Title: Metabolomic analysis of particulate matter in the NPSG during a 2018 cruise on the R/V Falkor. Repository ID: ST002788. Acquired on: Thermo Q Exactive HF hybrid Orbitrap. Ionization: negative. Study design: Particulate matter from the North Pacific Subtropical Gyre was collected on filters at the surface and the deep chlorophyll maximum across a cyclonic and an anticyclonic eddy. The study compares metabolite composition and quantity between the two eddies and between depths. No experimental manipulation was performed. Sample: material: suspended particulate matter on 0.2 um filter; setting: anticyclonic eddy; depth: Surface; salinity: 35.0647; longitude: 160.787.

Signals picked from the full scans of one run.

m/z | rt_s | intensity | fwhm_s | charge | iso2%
123.055 | 277 | 3.7e5 | 5 | - | -
171.066 | 277 | 3.7e5 | 5 | - | -
150.066 | 277 | 3.6e5 | 4 | - | -
131.035 | 277 | 3.5e5 | 5 | - | -
107.024 | 277 | 3.5e5 | 14 | - | -
111.055 | 277 | 3.3e5 | 4 | - | -
121.051 | 277 | 3.2e5 | 9 | - | -
186.078 | 277 | 2.7e5 | 5 | - | -
133.051 | 277 | 2.6e5 | 10 | - | -
114.019 | 277 | 2.3e5 | 12 | - | -
95.024 | 277 | 2.2e5 | 14 | - | -
147.066 | 277 | 2.2e5 | 10 | - | -
146.965 | 278 | 3.2e5 | 13 | - | -
227.334 | 278 | 2.5e5 | 96 | - | -
130.040 | 278 | 2.3e5 | 5 | - | -
63.991 | 278 | 1.9e5 | 11 | - | -
60.974 | 279 | 1.7e5 | 35 | - | -
60.978 | 279 | 1.2e5 | 13 | - | -
60.974 | 280 | 2.0e5 | 15 | - | -
61.017 | 281 | 5.4e5 | 8 | - | -
199.134 | 281 | 1.6e5 | 60 | - | -
61.998 | 281 | 1.5e5 | 13 | - | -
225.113 | 282 | 1.3e5 | 6 | - | -
189.113 | 282 | 1.2e5 | 39 | - | -
60.869 | 283 | 6.8e5 | 11 | - | -
86.024 | 283 | 4.7e5 | 7 | - | -
148.051 | 283 | 3.8e5 | 4 | - | -
120.056 | 283 | 3.7e5 | 9 | - | -
107.043 | 283 | 3.0e5 | 11 | - | -
118.040 | 283 | 2.9e5 | 14 | - | -
113.060 | 283 | 2.5e5 | 30 | - | -
188.905 | 283 | 1.8e5 | 8 | - | -
99.019 | 283 | 1.7e5 | 27 | - | -
96.008 | 283 | 1.6e5 | 82 | - | -
115.075 | 285 | 5.3e5 | 295 | - | -
135.030 | 285 | 2.9e5 | 11 | - | -
316.739 | 285 | 1.9e5 | 9 | - | -
217.835 | 286 | 1.3e5 | 8 | - | -
299.114 | 286 | 1.0e5 | 7 | - | -
227.339 | 288 | 2.0e5 | 18 | - | -
329.161 | 288 | 1.5e5 | 10 | - | -
61.017 | 289 | 5.2e5 | 11 | - | -
61.017 | 289 | 3.9e5 | 5 | - | -
61.027 | 289 | 2.8e5 | 30 | - | -
215.837 | 289 | 2.5e5 | 15 | - | -
119.034 | 289 | 1.6e5 | 97 | - | -
60.016 | 289 | 1.4e5 | 16 | - | -
122.060 | 289 | 1.3e5 | 8 | - | -
122.966 | 290 | 1.3e5 | 31 | - | -
345.156 | 290 | 1.2e5 | 22 | - | -
60.869 | 291 | 6.8e5 | 5 | - | -
61.002 | 291 | 3.3e5 | 13 | - | -
125.060 | 291 | 1.2e5 | 14 | - | -
157.015 | 291 | 1.3e5 | 12 | - | -
96.969 | 291 | 8.9e4 | 6 | - | -
277.166 | 292 | 1.2e5 | 5 | - | -
100.984 | 293 | 3.3e5 | 123 | - | -
103.039 | 293 | 1.7e5 | 45 | - | -
373.187 | 293 | 1.6e5 | 104 | - | -
319.140 | 293 | 1.2e5 | 8 | - | -
191.092 | 293 | 8.9e4 | 6 | - | -
60.974 | 294 | 1.8e5 | 22 | - | -
194.905 | 294 | 1.1e5 | 16 | - | -
203.056 | 294 | 1.1e5 | 14 | - | -
61.004 | 295 | 2.1e5 | 32 | - | -
349.187 | 295 | 1.6e5 | 8 | - | -
79.956 | 295 | 1.4e5 | 17 | - | -
72.008 | 295 | 1.0e5 | 5 | - | -
261.135 | 296 | 1.2e5 | 11 | - | -
78.918 | 297 | 9.7e4 | 10 | - | -
83.049 | 298 | 1.7e5 | 119 | - | -
172.976 | 298 | 1.2e5 | 18 | - | -
60.869 | 299 | 6.2e5 | 11 | - | -
92.024 | 300 | 6.4e5 | 4 | - | -
82.040 | 300 | 5.6e5 | 5 | - | -
131.035 | 300 | 5.2e5 | 6 | - | -
82.029 | 300 | 5.0e5 | 5 | - | -
65.997 | 300 | 5.0e5 | 4 | - | -
68.013 | 300 | 4.6e5 | 5 | - | -
105.045 | 300 | 4.3e5 | 4 | - | -
120.056 | 300 | 4.1e5 | 8 | - | -
157.051 | 300 | 4.1e5 | 4 | - | -
136.051 | 300 | 4.0e5 | 5 | - | -
122.035 | 300 | 3.7e5 | 5 | - | -
81.045 | 300 | 3.7e5 | 5 | - | -
134.035 | 300 | 3.6e5 | 4 | - | -
123.055 | 300 | 3.4e5 | 11 | - | -
110.035 | 300 | 3.4e5 | 6 | - | -
121.051 | 300 | 3.2e5 | 11 | - | -
163.062 | 300 | 3.0e5 | 10 | - | -
148.051 | 300 | 2.9e5 | 5 | - | -
133.051 | 300 | 2.8e5 | 7 | - | -
111.055 | 300 | 2.8e5 | 9 | - | -
124.051 | 300 | 2.7e5 | 14 | - | -
93.008 | 300 | 2.7e5 | 7 | - | -
111.019 | 300 | 2.4e5 | 8 | - | -
99.019 | 300 | 2.3e5 | 13 | - | -
138.066 | 300 | 2.3e5 | 18 | - | -
186.078 | 300 | 2.2e5 | 13 | - | -
95.024 | 300 | 1.9e5 | 15 | - | -
